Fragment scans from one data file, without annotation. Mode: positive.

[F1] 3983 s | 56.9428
mz & Relative intensity \\
56.9425 & 999 \\
41.0390 & 63 \\

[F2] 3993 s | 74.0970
mz & Relative intensity \\
74.0968 & 214 \\
57.9348 & 49 \\
56.9350 & 61 \\
46.0655 & 999 \\
45.0567 & 48 \\
44.0500 & 278 \\
41.9587 & 58 \\

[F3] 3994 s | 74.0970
mz & Relative intensity \\
74.0955 & 116 \\
46.2106 & 25 \\
46.0655 & 999 \\
45.0572 & 46 \\
45.0340 & 38 \\
44.0500 & 397 \\
43.0188 & 21 \\
42.0338 & 74 \\

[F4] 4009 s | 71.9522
mz & Relative intensity \\
71.9518 & 999 \\
57.0572 & 141 \\
56.9642 & 30 \\
55.9561 & 194 \\
55.9339 & 189 \\
55.0545 & 98 \\
44.1417 & 25 \\
44.0497 & 215 \\
43.0553 & 35 \\
42.0343 & 71 \\

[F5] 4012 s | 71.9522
mz & Relative intensity \\
71.9517 & 999 \\
55.9579 & 49 \\
55.9343 & 68 \\
55.0556 & 101 \\
44.0502 & 142 \\
42.0891 & 11 \\
42.0397 & 30 \\
41.0382 & 38 \\
40.0720 & 14 \\
40.0304 & 21 \\

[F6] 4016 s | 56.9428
mz & Relative intensity \\
56.9418 & 999 \\
40.0177 & 106 \\

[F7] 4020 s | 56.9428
mz & Relative intensity \\
57.0528 & 16 \\
56.9647 & 165 \\
56.9426 & 268 \\
56.0499 & 94 \\
55.9348 & 999 \\

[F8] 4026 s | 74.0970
mz & Relative intensity \\
74.0963 & 310 \\
56.9353 & 29 \\
46.0655 & 999 \\
45.0570 & 67 \\
44.0501 & 377 \\

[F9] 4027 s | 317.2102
mz & Relative intensity \\
229.8939 & 684 \\
214.8719 & 608 \\
209.9221 & 606 \\
194.8603 & 754 \\
191.1073 & 666 \\
171.1165 & 612 \\
121.0627 & 705 \\
93.0677 & 691 \\
87.0435 & 999 \\
81.0703 & 701 \\

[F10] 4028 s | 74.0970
mz & Relative intensity \\
74.0975 & 208 \\
49.9871 & 31 \\
46.0654 & 999 \\
44.0497 & 257 \\
42.0336 & 115 \\

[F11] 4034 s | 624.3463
mz & Relative intensity \\
624.3459 & 479 \\
450.2562 & 999 \\
449.2555 & 312 \\
448.3132 & 331 \\
430.3017 & 303 \\
412.2910 & 353 \\
274.2240 & 617 \\
273.2211 & 527 \\
256.2139 & 841 \\
255.2108 & 870 \\

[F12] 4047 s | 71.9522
mz & Relative intensity \\
71.9516 & 999 \\
56.0495 & 41 \\
55.9572 & 100 \\
55.9343 & 97 \\
44.0499 & 323 \\

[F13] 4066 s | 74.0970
mz & Relative intensity \\
74.0961 & 252 \\
49.9879 & 66 \\
46.0654 & 999 \\
45.0579 & 41 \\
45.0334 & 67 \\
44.0502 & 268 \\
42.0336 & 75 \\

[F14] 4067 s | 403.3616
mz & Relative intensity \\
403.3605 & 797 \\
341.2680 & 124 \\
239.2354 & 37 \\
147.1205 & 28 \\
85.0285 & 999 \\

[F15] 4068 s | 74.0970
mz & Relative intensity \\
74.0969 & 344 \\
57.9350 & 40 \\
46.0657 & 999 \\
45.0578 & 68 \\
44.0499 & 237 \\
43.0195 & 36 \\
42.0338 & 66 \\

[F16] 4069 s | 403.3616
mz & Relative intensity \\
403.3605 & 776 \\
341.2678 & 117 \\
239.2362 & 43 \\
147.1203 & 28 \\
85.0285 & 999 \\

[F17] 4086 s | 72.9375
mz & Relative intensity \\
72.9371 & 999 \\
55.9348 & 799 \\
45.0338 & 105 \\
44.9973 & 37 \\
43.0000 & 17 \\

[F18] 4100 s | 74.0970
mz & Relative intensity \\
74.0964 & 127 \\
49.9880 & 32 \\
46.0659 & 999 \\
45.0576 & 41 \\
44.0504 & 263 \\
41.9570 & 37 \\

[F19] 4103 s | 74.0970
mz & Relative intensity \\
74.0964 & 166 \\
58.0261 & 22 \\
56.9350 & 29 \\
46.0655 & 999 \\
45.0566 & 33 \\
44.0501 & 350 \\
42.0336 & 82 \\

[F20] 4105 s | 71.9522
mz & Relative intensity \\
71.9520 & 999 \\
57.0583 & 80 \\
56.0481 & 30 \\
55.9560 & 39 \\
55.9347 & 150 \\
55.0540 & 32 \\
44.0498 & 281 \\
42.0335 & 42 \\
40.0236 & 6 \\

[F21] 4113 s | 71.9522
mz & Relative intensity \\
71.9521 & 999 \\
57.0565 & 119 \\
55.9573 & 277 \\
55.9341 & 87 \\
55.0551 & 126 \\
44.2758 & 11 \\
44.0500 & 198 \\
43.0551 & 54 \\
42.0350 & 128 \\
41.0376 & 24 \\

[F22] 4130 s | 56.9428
mz & Relative intensity \\
56.9423 & 999 \\
41.0379 & 23 \\

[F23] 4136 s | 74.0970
mz & Relative intensity \\
74.0964 & 349 \\
57.9332 & 21 \\
56.9348 & 61 \\
49.9863 & 20 \\
46.2546 & 27 \\
46.0656 & 999 \\
44.0498 & 630 \\
42.0337 & 111 \\
41.0260 & 50 \\

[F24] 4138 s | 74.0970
mz & Relative intensity \\
74.0967 & 123 \\
56.9350 & 152 \\
46.0655 & 999 \\
45.0575 & 30 \\
44.0503 & 311 \\
42.0363 & 28 \\

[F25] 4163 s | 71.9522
mz & Relative intensity \\
71.9522 & 999 \\
57.0584 & 63 \\
56.0513 & 28 \\
55.9575 & 135 \\
55.9346 & 77 \\
55.0289 & 23 \\
44.0494 & 6 \\
42.0339 & 91 \\

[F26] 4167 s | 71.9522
mz & Relative intensity \\
71.9519 & 999 \\
55.9570 & 89 \\
55.9339 & 49 \\
44.0498 & 62 \\
41.0373 & 21 \\

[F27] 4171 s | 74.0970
mz & Relative intensity \\
74.0973 & 292 \\
56.9351 & 163 \\
49.9874 & 24 \\
46.0656 & 999 \\
45.0569 & 26 \\
44.0499 & 449 \\
43.0179 & 35 \\

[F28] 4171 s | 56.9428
mz & Relative intensity \\
57.0517 & 8 \\
56.9890 & 5 \\
56.9648 & 174 \\
56.9419 & 322 \\
56.2494 & 12 \\
56.0497 & 250 \\
55.9348 & 999 \\

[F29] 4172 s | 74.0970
mz & Relative intensity \\
74.0961 & 273 \\
56.9365 & 32 \\
46.0655 & 999 \\
45.0578 & 106 \\
45.0340 & 41 \\
44.0504 & 200 \\

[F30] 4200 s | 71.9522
mz & Relative intensity \\
71.9519 & 999 \\
56.3246 & 17 \\
55.9567 & 159 \\
55.9349 & 69 \\
55.0557 & 15 \\
54.8886 & 16 \\
44.0499 & 81 \\
41.0380 & 34 \\

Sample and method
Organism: Homo sapiens
MS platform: 6545 Q-TOF LC/MS
Dose: 10 uL injection
Project: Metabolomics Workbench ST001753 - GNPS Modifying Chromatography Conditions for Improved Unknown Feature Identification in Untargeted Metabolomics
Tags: GNPS
